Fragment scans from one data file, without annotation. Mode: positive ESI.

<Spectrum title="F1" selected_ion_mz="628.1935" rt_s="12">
<mass>147.0650 207.0298 266.1730 355.0692 389.1065</mass>
<y>3.7 19.5 2.2 100.0 1.5</y>
</Spectrum>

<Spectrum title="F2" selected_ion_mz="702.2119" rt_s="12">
<mass>147.0676 188.9960 207.0295 241.0704 265.0193 285.0061 315.0973 341.0181 353.9742 371.1004 400.9822 427.7567 503.1064 651.1315</mass>
<y>12.7 1.2 23.9 2.3 2.3 2.3 3.5 98.1 3.5 100.0 2.3 2.3 3.5 3.5</y>
</Spectrum>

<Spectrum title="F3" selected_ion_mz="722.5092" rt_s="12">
<mass>158.0592 445.0822</mass>
<y>100.0 100.0</y>
</Spectrum>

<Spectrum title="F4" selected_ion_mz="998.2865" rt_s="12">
<mass>147.0684 336.1779 429.0854 725.1884 998.2872</mass>
<y>5.8 11.5 100.0 5.8 86.7</y>
</Spectrum>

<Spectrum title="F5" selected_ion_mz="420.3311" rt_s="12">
<mass>149.0592</mass>
<y>100.0</y>
</Spectrum>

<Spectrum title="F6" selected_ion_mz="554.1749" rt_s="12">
<mass>191.0002 223.0637 241.0660 250.9667 281.0516 308.0280 341.0202 355.0701 371.1007 415.0385</mass>
<y>1.8 43.1 1.2 3.0 40.1 3.0 5.4 100.0 50.7 1.8</y>
</Spectrum>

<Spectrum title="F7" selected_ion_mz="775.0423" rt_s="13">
<mass>135.0442 251.9734 386.0089 390.9946 418.9911</mass>
<y>1.3 24.5 28.2 20.1 100.0</y>
</Spectrum>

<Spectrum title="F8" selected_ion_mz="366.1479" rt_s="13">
<mass>59.0596 121.0623 189.0690 217.0882 230.0976 304.1089 332.1012 333.1141 348.1353</mass>
<y>1.9 1.9 5.8 100.0 11.7 8.5 2.8 10.4 28.1</y>
</Spectrum>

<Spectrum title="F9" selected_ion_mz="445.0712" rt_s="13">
<mass>100.9491 107.0497 121.0650 149.0306 165.0264 178.0326 207.0333 223.0645 293.0553 298.0485 324.9737 341.0173 382.0484</mass>
<y>11.4 34.1 22.7 33.9 100.0 22.7 11.4 34.1 33.9 56.6 22.7 44.5 11.4</y>
</Spectrum>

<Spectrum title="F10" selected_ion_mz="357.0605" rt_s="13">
<mass>77.0371 134.0200 190.0038 233.9792 277.0973 342.0437</mass>
<y>56.7 34.1 11.4 100.0 11.4 22.7</y>
</Spectrum>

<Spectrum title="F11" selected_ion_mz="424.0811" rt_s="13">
<mass>107.9995 137.0033 151.0208 201.0664 232.0325 314.0950 326.0982 381.0609 390.0943 424.0813</mass>
<y>0.6 0.6 17.0 1.7 1.1 1.1 0.6 5.2 2.8 100.0</y>
</Spectrum>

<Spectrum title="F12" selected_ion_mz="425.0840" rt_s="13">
<mass>136.0007 203.0736 317.1139 377.0798</mass>
<y>33.5 33.5 100.0 66.5</y>
</Spectrum>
